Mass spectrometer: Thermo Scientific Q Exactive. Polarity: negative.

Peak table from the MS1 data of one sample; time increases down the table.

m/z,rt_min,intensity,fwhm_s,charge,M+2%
598.953,15.14,1.4e5,4,-,-
197.048,15.15,6.0e5,6,-,-
390.000,15.15,4.7e5,9,-,-
179.976,15.15,3.2e5,27,-,-
117.001,15.15,1.9e5,6,-,-
157.994,15.15,1.8e5,47,-,-
428.067,15.15,1.5e5,8,-,-
303.033,15.15,1.4e5,3,-,-
294.179,15.15,1.4e5,7,-,-
236.065,15.15,6.1e5,6,-,-
380.934,15.15,4.7e5,16,-,-
402.916,15.15,3.2e5,12,-,-
342.895,15.15,3.2e5,13,-,-
304.939,15.15,3.1e5,14,-,-
87.045,15.15,2.2e5,5,-,-
118.041,15.15,2.1e5,48,-,-
100.009,15.15,1.7e5,4,-,-
631.954,15.15,1.5e5,5,-,-
318.068,15.15,1.5e5,3,-,-
327.050,15.15,1.3e5,2,-,-
150.002,15.15,1.1e5,4,-,-
180.037,15.16,7.6e5,6,-,-
76.970,15.16,2.7e5,18,-,-
160.962,15.16,1.4e5,14,-,-
276.949,15.16,1.4e5,6,-,-
258.047,15.16,1.4e5,3,-,-
185.076,15.16,1.2e5,2,-,-
157.011,15.16,1.2e5,3,-,-
448.967,15.16,1.1e5,3,-,-
222.029,15.16,2.8e5,4,-,-
118.051,15.16,1.8e5,25,-,-
92.034,15.16,1.3e5,1,-,-
116.972,15.17,8.6e5,2,-,-
368.976,15.17,5.2e5,12,-,-
506.900,15.17,2.8e5,8,-,-
171.139,15.17,2.8e5,172,-,-
101.006,15.17,2.7e5,6,-,-
267.090,15.17,2.5e5,8,-,-
281.051,15.17,1.4e5,3,-,-
197.093,15.17,1.3e5,1,-,-
323.044,15.17,1.2e5,2,-,-
231.135,15.17,1.1e5,4,-,-
167.065,15.17,4.6e5,62,1,-
450.979,15.17,4.1e5,10,-,-
181.041,15.17,2.1e5,6,-,-
217.011,15.17,1.2e5,3,-,-
344.958,15.17,1.1e5,11,-,-
516.951,15.17,1.1e5,4,-,-
166.983,15.18,3.0e5,9,-,-
484.919,15.18,2.5e5,12,-,-
227.005,15.18,1.6e5,1,-,-
93.046,15.18,1.3e5,7,-,-
324.083,15.18,1.3e5,3,-,-
239.039,15.18,1.2e5,3,-,-
265.016,15.18,1.2e5,9,-,-
147.068,15.19,2.3e5,6,-,-
82.003,15.19,2.0e5,4,-,-
197.994,15.19,1.3e5,2,-,-
258.986,15.19,2.1e5,18,-,-
78.937,15.19,1.1e5,5,-,-
134.047,15.20,8.3e5,9,-,-
286.973,15.20,3.1e5,17,-,-
196.994,15.20,9.1e5,8,-,-
204.970,15.20,3.3e5,28,-,-
320.913,15.20,3.3e5,15,-,-
105.989,15.21,5.2e5,5,-,-
527.969,15.21,3.8e5,23,-,-
97.000,15.21,3.7e5,2,-,-
104.035,15.21,1.9e5,14,-,-
179.048,15.21,1.4e5,12,-,-
74.024,15.21,1.3e5,6,-,-
233.086,15.21,1.3e5,3,-,-
655.108,15.21,1.2e5,8,-,-
169.087,15.21,1.1e5,2,-,-
165.050,15.21,1.3e5,23,-,-
130.087,15.22,9.2e5,2,1,-
260.892,15.22,2.6e5,17,-,-
264.100,15.22,1.6e5,5,-,-
224.165,15.23,5.1e5,12,-,-
235.181,15.23,1.5e5,11,-,-
146.024,15.23,1.4e5,13,-,-
96.938,15.23,3.7e5,2,-,-
328.058,15.23,1.4e5,13,-,-
178.895,15.24,1.4e5,19,-,-
223.130,15.24,1.4e5,3,-,-
262.955,15.24,1.1e5,21,-,-
130.087,15.25,9.3e5,1,-,-
96.939,15.25,3.8e5,3,-,-
134.047,15.26,7.3e5,121,-,-
116.071,15.26,5.2e5,2,-,-
168.043,15.26,2.7e5,80,-,-
238.910,15.26,1.8e5,23,-,-
82.003,15.27,1.8e5,2,-,-
220.899,15.27,1.1e5,7,-,-
162.940,15.27,1.2e5,5,-,-
89.024,15.28,3.1e5,13,-,-
240.947,15.28,1.5e5,21,-,-
119.976,15.28,1.5e5,11,-,-
96.999,15.28,3.7e5,4,-,-
98.974,15.28,2.7e5,12,-,-
129.092,15.29,1.5e5,165,-,-
143.107,15.30,3.1e5,122,-,-
135.045,15.30,1.9e5,61,-,-
239.039,15.30,1.4e5,6,-,-
305.190,15.30,1.1e5,3,-,-
298.931,15.31,7.6e5,32,1,-
85.999,15.31,4.2e5,8,-,-
633.126,15.31,1.5e5,32,-,-
232.979,15.31,1.3e5,12,-,-
132.923,15.32,1.4e5,11,-,-
83.025,15.32,5.5e5,10,-,-
101.981,15.32,2.4e5,12,-,-
242.080,15.33,4.6e5,83,1,-
278.000,15.33,2.0e5,8,-,-
237.952,15.33,1.2e5,6,-,-
236.952,15.33,8.4e5,6,-,-
105.038,15.33,5.9e5,2,-,-
172.957,15.34,6.0e5,15,-,-
222.915,15.34,2.4e5,8,-,-
141.966,15.34,1.4e5,7,-,-
140.959,15.34,1.3e5,3,-,-
116.972,15.34,4.0e5,7,-,-
96.939,15.34,3.9e5,7,-,-
115.920,15.34,1.9e5,15,-,-
156.997,15.34,1.7e5,12,-,-
78.937,15.35,1.3e5,7,-,-
117.928,15.36,4.6e5,9,1,-
114.934,15.36,1.9e5,9,-,-
142.074,15.36,1.4e5,8,-,-
118.926,15.36,1.4e5,7,-,-
73.029,15.36,5.5e5,8,-,-
154.947,15.36,3.1e5,15,-,-
99.926,15.36,2.5e5,8,-,-
235.953,15.36,2.0e5,7,-,-
78.982,15.36,1.2e5,4,-,-
106.041,15.37,2.4e5,1,-,-
200.023,15.37,1.2e5,8,-,-
194.905,15.37,8.6e5,9,-,-
195.905,15.37,1.2e5,9,-,-
87.045,15.38,2.0e5,57,-,-
176.983,15.38,5.9e5,39,-,-
82.003,15.38,1.2e5,5,-,-
158.939,15.39,6.2e5,12,-,-
223.123,15.39,1.1e5,3,-,-
89.024,15.40,3.9e5,9,-,-
101.060,15.40,3.1e5,31,-,-
186.103,15.41,1.4e5,50,-,-
255.233,15.41,3.3e5,173,-,-
305.068,15.42,3.0e5,65,-,-
97.000,15.43,4.1e5,5,-,-
283.264,15.43,1.6e5,62,-,-
78.981,15.43,1.4e5,11,-,-
85.999,15.44,5.2e5,8,-,-
73.029,15.45,4.7e5,3,-,-
96.939,15.45,4.0e5,2,-,-
78.936,15.45,1.5e5,3,-,-
117.019,15.46,1.3e5,158,-,-
74.024,15.46,1.2e5,158,-,-
89.024,15.47,3.5e5,2,-,-
97.000,15.47,4.0e5,5,-,-
78.981,15.47,1.3e5,2,-,-
85.999,15.48,5.3e5,2,-,-
73.029,15.49,5.4e5,7,1,-
78.936,15.49,1.4e5,7,-,-
105.038,15.50,5.6e5,6,-,-
101.024,15.52,2.4e5,26,-,-
199.170,15.55,1.5e5,166,-,-
138.020,15.56,4.3e5,29,-,-
96.999,15.57,4.0e5,5,-,-
78.981,15.57,1.4e5,10,-,-
106.041,15.57,1.9e5,1,-,-
85.999,15.58,4.8e5,4,-,-
101.024,15.58,2.3e5,5,-,-
115.040,15.59,4.1e5,35,-,-
78.981,15.60,1.4e5,6,-,-
115.003,15.61,1.7e5,14,-,-
105.038,15.61,5.0e5,10,-,-
73.029,15.63,5.1e5,144,-,-
96.938,15.63,3.6e5,4,-,-
78.936,15.65,1.4e5,3,-,-
264.100,15.66,1.3e5,15,-,-
147.067,15.67,1.4e5,14,-,-
85.999,15.67,4.3e5,3,-,-
281.107,15.68,7.2e5,15,1,-
96.939,15.69,4.1e5,4,-,-
101.060,15.69,2.4e5,2,-,-
155.065,15.69,1.1e5,36,-,-
71.013,15.71,1.1e5,155,-,-
78.936,15.72,1.5e5,4,-,-
101.024,15.72,2.4e5,7,-,-
85.999,15.73,4.2e5,10,-,-
116.972,15.73,1.9e5,1,-,-
78.936,15.73,1.5e5,2,-,-
96.939,15.74,4.1e5,5,-,-
97.000,15.76,4.0e5,2,-,-
115.003,15.76,2.0e5,10,-,-
78.981,15.76,1.4e5,4,-,-
116.972,15.77,1.7e5,16,-,-
293.176,15.78,6.3e5,163,1,-
356.103,15.79,1.1e5,39,-,-
97.000,15.79,4.1e5,6,-,-
101.061,15.79,2.6e5,6,-,-
96.938,15.85,4.0e5,4,-,-
101.061,15.85,2.5e5,6,-,-
92.975,15.85,2.0e5,38,-,-
115.003,15.86,2.4e5,7,-,-
85.999,15.87,3.8e5,18,-,-
78.981,15.88,1.5e5,12,-,-
141.070,15.90,9.1e5,5,-,-
98.024,15.90,2.4e5,53,-,-
105.038,15.91,4.4e5,28,-,-
116.071,15.91,5.7e5,161,-,-
134.895,15.94,2.6e5,30,-,-
278.000,15.95,2.7e5,16,-,-
320.047,15.95,1.6e5,16,-,-
171.102,15.95,1.2e5,167,-,-
76.970,15.96,1.9e5,30,-,-
96.939,15.97,4.1e5,4,-,-
78.936,15.97,1.5e5,2,-,-
141.071,15.98,6.2e5,3,-,-
426.022,15.99,3.2e5,74,-,-
235.953,15.99,1.6e5,32,-,-
156.997,15.99,1.5e5,40,-,-
92.975,15.99,2.1e5,9,-,-
96.939,16.00,4.0e5,4,-,-
78.936,16.00,1.5e5,2,-,-
96.938,16.03,3.6e5,3,-,-
141.070,16.03,6.9e5,3,-,-
96.999,16.03,3.8e5,2,-,-
129.055,16.03,2.1e5,58,-,-
140.964,16.04,5.9e5,2,-,-
140.962,16.05,6.9e5,4,-,-
306.076,16.07,4.2e5,101,-,-
97.000,16.07,3.8e5,2,-,-
141.071,16.07,6.0e5,1,1,-
78.982,16.07,1.3e5,1,-,-
96.939,16.08,4.0e5,2,-,-
78.936,16.08,1.4e5,3,-,-
92.975,16.08,2.2e5,7,-,-
140.963,16.09,6.3e5,5,-,-
611.144,16.10,4.5e5,60,1,-
96.939,16.10,4.4e5,3,-,-
141.069,16.11,5.4e5,2,-,-
96.999,16.11,3.7e5,3,-,-
78.981,16.11,1.4e5,3,-,-
141.069,16.16,5.2e5,2,-,-
96.938,16.16,3.5e5,5,-,-
191.102,16.16,1.7e5,2,-,-
97.000,16.17,4.9e5,3,-,-
115.003,16.17,3.3e5,22,-,-
195.051,16.17,1.9e5,57,-,-
141.071,16.17,5.8e5,5,-,-
85.999,16.17,2.8e5,4,-,-
87.009,16.17,2.4e5,9,-,-
134.894,16.18,3.0e5,7,-,-
141.071,16.19,5.1e5,3,-,-
92.975,16.19,2.5e5,9,-,-
97.000,16.21,5.3e5,2,-,-
89.024,16.21,4.3e5,147,-,-
85.029,16.21,2.1e5,8,-,-
116.934,16.21,1.2e5,67,-,-
147.030,16.22,1.9e5,7,-,-
134.894,16.23,2.8e5,3,-,-
98.024,16.23,2.6e5,10,-,-
105.038,16.23,3.3e5,3,-,-
85.999,16.23,3.0e5,2,-,-
114.936,16.23,2.7e5,76,-,-
425.080,16.23,1.2e5,65,-,-
97.000,16.24,5.6e5,2,-,-
87.009,16.24,3.3e5,6,-,-
96.939,16.24,5.8e5,2,-,-
191.107,16.24,2.3e5,4,-,-
123.902,16.24,2.0e5,47,-,-
482.960,16.24,1.5e5,36,-,-
85.029,16.26,2.2e5,4,-,-
78.981,16.26,2.1e5,3,-,-
129.055,16.26,2.1e5,8,-,-
98.972,16.26,1.3e5,19,-,-
97.000,16.27,5.9e5,3,-,-
134.894,16.27,2.9e5,24,-,-
336.887,16.28,3.0e5,70,-,-
201.025,16.28,4.4e5,140,1,-
173.009,16.28,3.6e5,109,-,-
115.003,16.28,2.8e5,7,-,-
134.017,16.28,2.6e5,33,-,-
456.846,16.28,1.7e5,44,-,-
105.038,16.29,3.4e5,5,-,-
87.009,16.29,3.3e5,2,-,-
190.936,16.31,4.4e5,4,-,-
78.937,16.31,2.2e5,6,-,-
193.023,16.31,5.5e5,108,-,-
217.003,16.31,2.2e5,140,-,-
166.014,16.31,1.4e5,70,-,-
97.000,16.32,6.4e5,2,-,-
442.016,16.32,1.2e5,76,-,-
92.975,16.33,2.4e5,7,-,-
80.963,16.33,1.3e5,65,-,-
129.019,16.34,2.8e5,23,-,-
147.030,16.34,2.1e5,6,-,-
87.009,16.34,3.4e5,7,-,-
198.917,16.34,3.4e5,100,-,-
521.982,16.34,2.1e5,35,-,-
85.029,16.35,2.1e5,2,-,-
115.040,16.35,4.9e5,141,-,-
101.024,16.37,3.2e5,134,1,7
143.071,16.37,1.3e5,168,-,-
147.030,16.37,2.1e5,5,-,-
101.061,16.37,2.0e5,5,-,-
141.070,16.40,3.5e5,1,-,-
115.003,16.40,2.5e5,9,-,-
85.029,16.41,2.5e5,16,-,-
412.882,16.41,2.4e5,46,-,-
115.076,16.41,1.6e5,17,-,-
190.934,16.42,4.3e5,12,-,-
140.962,16.42,4.0e5,12,-,-
159.965,16.42,2.1e5,109,-,-
554.822,16.42,1.1e5,24,-,-
98.974,16.42,3.5e5,88,-,-
76.970,16.44,1.7e5,6,-,-
141.069,16.44,3.1e5,2,-,-
532.840,16.44,1.3e5,32,-,-
101.061,16.45,1.8e5,6,-,-
158.925,16.45,1.6e5,39,-,-
78.936,16.48,2.3e5,12,-,-
101.060,16.49,1.9e5,3,-,-
141.070,16.49,3.4e5,2,1,-
96.939,16.50,5.9e5,5,-,-
292.923,16.50,3.9e5,35,-,-
314.905,16.51,4.8e5,51,-,-
141.070,16.52,3.2e5,6,-,-
97.000,16.52,5.6e5,2,-,-
98.024,16.52,2.6e5,4,-,-
92.975,16.54,2.5e5,13,-,-
76.970,16.54,1.7e5,6,-,-
85.999,16.55,2.6e5,3,-,-
129.019,16.55,2.2e5,3,-,-
156.998,16.55,1.2e5,3,-,-
196.894,16.55,4.6e5,53,-,-
434.864,16.55,1.9e5,45,-,-
115.003,16.56,2.0e5,13,-,-
190.936,16.57,3.8e5,3,-,-
140.964,16.57,3.2e5,3,-,-
78.937,16.57,1.9e5,3,-,-
96.939,16.57,5.0e5,4,-,-
97.000,16.58,5.5e5,2,-,-
191.104,16.58,3.6e5,5,-,-
78.981,16.58,1.9e5,4,-,-
85.999,16.59,2.6e5,1,-,-
105.038,16.60,2.7e5,5,-,-
98.024,16.60,2.5e5,9,-,-
96.939,16.61,5.4e5,2,-,-
96.999,16.61,4.5e5,2,-,-
190.934,16.61,3.7e5,6,1,-
140.963,16.61,3.1e5,2,1,-
78.936,16.61,1.9e5,2,-,-
191.106,16.62,2.5e5,3,1,-
129.019,16.62,2.4e5,4,-,-
141.072,16.62,2.1e5,3,-,-
122.033,16.63,1.5e5,95,-,-
96.939,16.63,5.2e5,3,-,-
140.963,16.63,3.0e5,4,-,-
78.936,16.63,1.8e5,4,-,-
105.038,16.65,2.6e5,1,-,-
96.938,16.66,4.6e5,3,-,-
92.975,16.66,2.5e5,3,-,-
87.009,16.67,2.8e5,6,-,-
97.000,16.68,4.9e5,3,-,-
191.103,16.68,3.5e5,3,1,-
141.069,16.68,2.8e5,3,-,-
78.981,16.68,1.7e5,3,-,-
85.999,16.69,2.8e5,2,-,-
87.009,16.69,2.9e5,7,-,-
129.055,16.69,2.2e5,95,-,-
141.070,16.70,2.8e5,4,-,-
140.964,16.71,2.6e5,4,-,-
78.937,16.71,1.6e5,4,-,-
156.998,16.71,1.4e5,2,-,-
96.938,16.72,4.8e5,4,-,-
85.999,16.72,2.8e5,3,-,-
85.029,16.73,2.0e5,12,-,-
98.024,16.73,2.4e5,6,-,-
132.086,16.73,1.7e5,45,-,-
78.936,16.74,1.4e5,3,-,-
105.038,16.75,2.6e5,2,-,-
115.003,16.76,1.7e5,8,-,-
156.998,16.76,1.5e5,2,-,-
154.947,16.76,1.2e5,6,-,-
96.939,16.77,4.1e5,3,-,-
96.938,16.77,3.9e5,2,-,-
85.999,16.77,3.1e5,11,-,-
92.975,16.77,2.4e5,64,-,-
101.061,16.80,2.0e5,17,-,-
78.982,16.80,1.4e5,9,-,-
96.939,16.81,4.1e5,4,-,-
105.038,16.81,2.5e5,5,-,-
87.009,16.82,2.7e5,2,-,-
141.070,16.82,2.5e5,14,-,-
191.107,16.82,1.7e5,7,-,-
96.938,16.84,3.0e5,2,-,-
97.000,16.85,3.9e5,12,-,-
